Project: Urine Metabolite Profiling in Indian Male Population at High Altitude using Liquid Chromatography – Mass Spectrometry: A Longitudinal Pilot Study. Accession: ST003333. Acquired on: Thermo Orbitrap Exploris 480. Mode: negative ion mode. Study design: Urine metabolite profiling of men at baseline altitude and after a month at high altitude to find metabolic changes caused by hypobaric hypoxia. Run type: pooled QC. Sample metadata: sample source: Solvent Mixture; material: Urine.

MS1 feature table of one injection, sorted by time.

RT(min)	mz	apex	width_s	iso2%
6.86	841.3104	4.0e6	5	-
6.86	455.1905	3.7e6	12	-
6.86	343.1748	3.5e6	11	-
6.86	801.3155	3.4e6	5	-
6.86	869.3779	3.3e6	4	-
6.86	883.3578	3.2e6	7	-
6.86	419.2270	3.2e6	10	-
6.86	450.1753	3.1e6	7	-
6.86	199.1332	3.1e6	4	-
6.86	515.1506	3.1e6	4	-
6.86	261.0064	3.0e6	4	-
6.86	282.1335	2.8e6	8	-
6.86	815.3313	2.6e6	18	-
6.86	259.0635	2.6e6	9	-
6.86	929.4352	2.4e6	12	-
6.86	428.1731	2.2e6	8	-
6.86	230.0327	1.8e6	8	-
6.88	206.0814	1.4e7	4	-
6.88	243.0323	1.4e7	6	-
6.88	459.1855	1.1e7	6	-
6.88	447.2217	1.0e7	9	-
6.88	391.1593	1.0e7	6	-
6.88	290.9991	8.0e6	5	-
6.88	320.1526	8.0e6	5	-
6.88	349.0584	7.9e6	4	-
6.88	194.0451	7.9e6	5	-
6.88	532.1837	7.8e6	5	-
6.88	149.0603	7.6e6	4	-
6.88	419.1906	5.4e6	7	-
6.88	197.8072	4.8e6	14	-
6.88	335.0760	4.6e6	4	-
6.88	309.1004	4.4e6	5	-
6.88	224.0610	4.3e6	11	-
6.88	441.1207	3.9e6	4	-
6.88	420.1681	3.1e6	5	-
6.88	530.2043	3.0e6	4	-
6.88	215.0917	2.4e6	5	-
6.88	885.3732	2.3e6	9	-
6.88	528.1161	2.2e6	4	-
6.88	448.1596	2.1e6	5	-
6.88	407.2270	1.8e6	8	-
6.90	375.2009	1.3e7	16	-
6.90	363.2009	1.2e7	12	-
6.90	373.1852	9.6e6	16	-
6.90	543.2795	6.1e6	4	-
6.90	483.1855	5.1e6	4	-
6.90	289.0741	3.7e6	7	-
6.90	421.2063	2.1e6	9	-
6.90	399.1646	2.0e6	20	-
6.90	368.1700	1.9e6	8	-
6.91	429.1934	8.9e6	7	-
6.91	317.0689	8.5e6	5	-
6.91	398.1263	7.7e6	4	-
6.91	291.0898	6.6e6	6	-
6.91	295.1175	6.4e6	8	-
6.91	231.0323	5.3e6	5	-
6.91	537.2321	5.2e6	5	-
6.91	701.2641	4.3e6	5	-
6.91	487.1602	3.6e6	7	-
6.91	519.2428	3.5e6	6	-
6.91	833.3779	2.3e6	7	-
6.91	821.2868	2.1e6	4	-
6.91	753.2948	2.1e6	7	-
6.93	475.2166	1.2e7	10	-
6.93	203.1281	1.1e7	9	-
6.93	423.1102	1.1e7	4	-
6.93	881.3776	6.3e6	6	-
6.93	357.1904	6.0e6	5	-
6.93	767.3104	5.4e6	5	-
6.93	368.1158	5.1e6	6	-
6.93	250.0567	4.8e6	4	-
6.93	388.1421	4.2e6	3	-
6.93	377.1438	3.4e6	5	-
6.93	293.1058	3.2e6	5	-
6.93	242.9959	2.9e6	6	-
6.93	359.0791	2.9e6	9	-
6.93	527.2843	2.7e6	8	-
6.93	303.2165	2.5e6	6	-
6.93	433.1124	2.4e6	4	-
6.93	737.2998	2.1e6	7	-
6.93	327.1801	2.0e6	17	-
6.95	414.1212	7.7e6	4	-
6.95	371.1333	7.5e6	6	-
6.95	741.2586	7.4e6	4	-
6.95	162.0224	7.2e6	6	-
6.95	381.1363	5.3e6	4	-
6.95	429.1385	4.8e6	4	-
6.95	469.2171	4.6e6	3	-
6.95	364.0483	4.2e6	5	-
6.95	303.1437	3.7e6	10	-
6.95	435.1855	3.7e6	7	-
6.95	368.0795	3.3e6	4	-
6.95	582.1990	3.3e6	5	-
6.95	443.1540	3.3e6	6	-
6.95	943.4141	3.1e6	10	-
6.95	388.2042	2.9e6	8	-
6.95	448.2252	2.7e6	8	-
6.95	485.2009	2.6e6	6	-
6.96	813.3517	7.9e6	4	-
6.96	309.0393	6.1e6	4	-
6.96	293.1014	5.3e6	3	-
6.96	815.3685	4.4e6	8	-
6.96	383.0968	4.4e6	4	-
6.96	349.1490	4.4e6	6	-
6.96	687.2304	3.9e6	4	-
6.96	833.3414	3.3e6	6	-
6.96	969.4649	3.0e6	6	-
6.96	789.3522	2.3e6	17	-
6.96	705.2403	1.8e6	5	-
6.96	357.0999	1.7e6	11	-
6.98	855.3987	1.5e7	7	-
6.98	285.1332	1.2e7	11	-
6.98	867.3623	1.1e7	4	-
6.98	503.2479	8.6e6	22	-
6.98	462.1752	8.5e6	4	-
6.98	841.3104	7.6e6	4	-
6.98	263.9729	5.0e6	5	-
6.98	315.1437	3.2e6	14	-
6.98	238.0765	3.0e6	23	-
6.98	409.0946	3.0e6	7	-
6.98	370.1856	2.8e6	5	-
6.98	787.3364	2.4e6	32	-
6.98	841.3825	2.0e6	15	-
6.98	290.1049	1.7e6	11	-
7.00	525.2685	1.5e7	5	-
7.00	309.0967	7.7e6	4	-
7.00	861.4092	5.9e6	9	-
7.00	483.2581	5.3e6	6	-
7.00	297.1333	4.4e6	12	-
7.00	535.3104	3.8e6	11	-
7.00	229.1072	3.0e6	11	-
7.00	485.1467	2.5e6	5	-
7.00	536.2146	2.4e6	5	-
7.00	354.1909	2.1e6	8	-
7.01	742.3996	1.3e7	4	-
7.01	325.1281	1.0e7	8	-
7.01	873.3728	5.9e6	5	-
7.01	355.1385	5.9e6	8	-
7.01	443.1726	4.9e6	7	-
7.01	284.1493	4.6e6	9	-
7.01	865.4042	4.0e6	4	-
7.01	521.2583	3.9e6	6	-
7.01	568.2412	3.7e6	7	-
7.01	421.1254	2.3e6	6	-
7.01	734.3728	2.1e6	7	-
7.01	931.4504	2.1e6	6	-
7.01	981.4297	1.9e6	6	-
7.01	843.3624	1.7e6	12	-
7.03	635.2532	1.4e7	5	-
7.03	281.1020	1.2e7	4	-
7.03	975.4760	1.1e7	4	-
7.03	287.0584	7.8e6	9	-
7.03	355.1021	7.5e6	4	-
7.03	571.1470	7.4e6	5	-
7.03	509.2736	6.0e6	4	-
7.03	395.1154	5.9e6	5	-
7.03	327.0896	5.9e6	5	-
7.03	859.3943	5.8e6	9	-
7.03	318.1365	4.9e6	5	-
7.03	354.1366	4.3e6	4	-
7.03	338.0691	4.3e6	5	-
7.03	745.3267	3.7e6	7	-
7.03	345.0636	3.7e6	5	-
7.03	271.0636	3.6e6	8	-
7.03	757.2895	3.2e6	6	-
7.03	547.2740	3.1e6	15	-
7.03	359.2061	2.9e6	14	-
7.03	193.0499	2.9e6	5	-
7.03	821.3779	2.8e6	8	-
7.03	439.1050	2.5e6	4	-
7.03	847.3934	2.5e6	17	-
7.03	369.1540	2.2e6	22	-
7.03	309.1333	2.2e6	6	-
7.03	530.2669	1.9e6	33	-
7.03	513.2685	1.9e6	14	-
7.05	357.1540	1.2e7	4	-
7.05	857.3781	8.7e6	4	-
7.05	459.1491	8.6e6	5	-
7.05	267.0898	8.4e6	5	-
7.05	409.1488	7.9e6	7	-
7.05	271.1177	7.1e6	5	-
7.05	319.0482	5.5e6	4	-
7.05	415.1594	5.2e6	15	-
7.05	501.2324	5.1e6	18	-
7.05	369.1904	3.5e6	11	-
7.05	355.1748	3.3e6	10	-
7.05	421.2430	2.8e6	9	-
7.05	863.4246	2.6e6	14	-
7.05	397.1852	2.6e6	16	-
7.05	848.4403	2.5e6	4	-
7.05	845.3776	2.5e6	16	-
7.05	426.1938	2.4e6	4	-
7.05	927.4188	2.2e6	15	-
7.05	799.3363	1.7e6	14	-
7.06	441.1748	1.4e7	8	-
7.06	377.2166	1.2e7	11	-
7.06	372.1472	8.7e6	6	-
7.06	255.1592	6.4e6	17	-
7.06	253.1436	5.9e6	6	-
7.06	353.1227	4.8e6	5	-
